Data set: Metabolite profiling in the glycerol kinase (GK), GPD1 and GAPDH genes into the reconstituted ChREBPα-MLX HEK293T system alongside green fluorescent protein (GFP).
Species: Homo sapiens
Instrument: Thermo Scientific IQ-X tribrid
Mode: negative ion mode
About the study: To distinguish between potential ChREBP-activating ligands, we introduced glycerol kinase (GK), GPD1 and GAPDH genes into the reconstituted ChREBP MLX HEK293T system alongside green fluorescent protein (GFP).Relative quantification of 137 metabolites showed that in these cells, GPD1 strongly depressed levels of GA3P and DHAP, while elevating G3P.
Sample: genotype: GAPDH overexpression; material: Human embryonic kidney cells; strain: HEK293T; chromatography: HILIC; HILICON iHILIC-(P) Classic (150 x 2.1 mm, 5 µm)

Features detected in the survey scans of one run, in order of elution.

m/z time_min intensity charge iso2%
131.071 6.11 2.5e4 - -
417.180 6.11 2.3e4 - -
309.171 6.11 1.9e4 - -
238.128 6.11 1.5e4 - -
169.834 6.14 1.7e5 - -
293.010 6.14 1.7e5 - -
302.105 6.14 1.3e5 1 -
167.837 6.14 1.3e5 - -
136.863 6.14 1.1e5 - -
171.831 6.14 9.1e4 - -
188.075 6.14 8.8e4 - -
227.104 6.14 8.4e4 - -
338.082 6.14 8.3e4 - -
295.007 6.14 6.9e4 - -
130.957 6.14 5.5e4 - -
274.999 6.14 5.3e4 - -
98.969 6.14 4.7e4 - -
239.023 6.14 4.7e4 - -
246.045 6.14 4.7e4 - -
292.031 6.14 4.3e4 - -
112.040 6.14 4.0e4 - -
128.072 6.14 4.0e4 - -
256.989 6.14 3.8e4 - -
301.109 6.14 3.6e4 - -
87.045 6.14 3.6e4 - -
207.979 6.14 3.5e4 - -
221.012 6.14 3.4e4 - -
340.079 6.14 3.2e4 - -
144.085 6.14 2.6e4 - -
422.178 6.14 2.6e4 - -
171.066 6.14 2.6e4 - -
112.988 6.14 2.5e4 - -
327.181 6.14 2.4e4 - -
433.194 6.14 2.4e4 - -
86.025 6.14 2.3e4 - -
122.025 6.14 2.3e4 - -
217.071 6.14 2.3e4 - -
173.829 6.14 2.3e4 - -
98.971 6.14 2.2e4 - -
295.097 6.14 2.1e4 - -
231.087 6.14 2.0e4 - -
276.997 6.14 1.8e4 - -
261.098 6.14 1.8e4 - -
113.036 6.14 1.7e4 - -
217.049 6.14 1.7e4 - -
572.257 6.14 1.7e4 - -
111.009 6.14 1.6e4 - -
116.900 6.14 1.6e4 - -
140.072 6.14 1.6e4 - -
259.130 6.16 1.4e5 1 -
126.031 6.16 1.2e5 - -
273.109 6.16 1.2e5 1 -
337.095 6.16 1.2e5 - -
74.025 6.16 1.1e5 - -
96.972 6.16 1.1e5 - -
89.028 6.16 1.1e5 - -
147.030 6.16 9.7e4 - -
290.099 6.16 9.0e4 - -
205.083 6.16 8.0e4 - -
112.999 6.16 7.8e4 - -
204.087 6.16 7.7e4 - -
85.004 6.16 7.2e4 - -
127.015 6.16 5.6e4 - -
157.050 6.16 4.2e4 - -
103.040 6.16 3.7e4 - -
246.109 6.16 3.6e4 - -
96.974 6.16 3.4e4 - -
107.035 6.16 3.4e4 - -
336.098 6.16 3.3e4 - -
176.056 6.16 3.2e4 - -
209.976 6.16 3.1e4 - -
318.061 6.16 3.0e4 - -
127.076 6.16 2.5e4 - -
114.379 6.16 2.1e4 - -
445.082 6.16 2.0e4 - -
138.860 6.16 1.8e4 - -
186.077 6.16 1.6e4 - -
96.045 6.16 1.4e4 - -
116.025 6.16 1.3e4 - -
90.010 6.16 1.3e4 - -
257.103 6.16 1.2e4 - -
231.081 6.18 1.9e5 - -
197.093 6.18 1.7e5 - -
317.099 6.18 1.4e5 - -
109.077 6.18 1.4e5 - -
136.892 6.18 9.7e4 - -
260.089 6.18 7.3e4 - -
191.020 6.18 6.4e4 - -
153.067 6.18 5.6e4 - -
311.047 6.18 4.0e4 - -
100.040 6.18 3.6e4 - -
115.004 6.18 2.5e4 - -
217.046 6.18 2.4e4 - -
214.201 6.18 2.3e4 - -
700.189 6.18 1.7e4 - -
544.226 6.18 1.7e4 - -
165.041 6.18 1.3e4 - -
89.247 6.18 1.2e4 - -
92.928 6.21 1.8e5 - -
217.083 6.21 1.6e5 - -
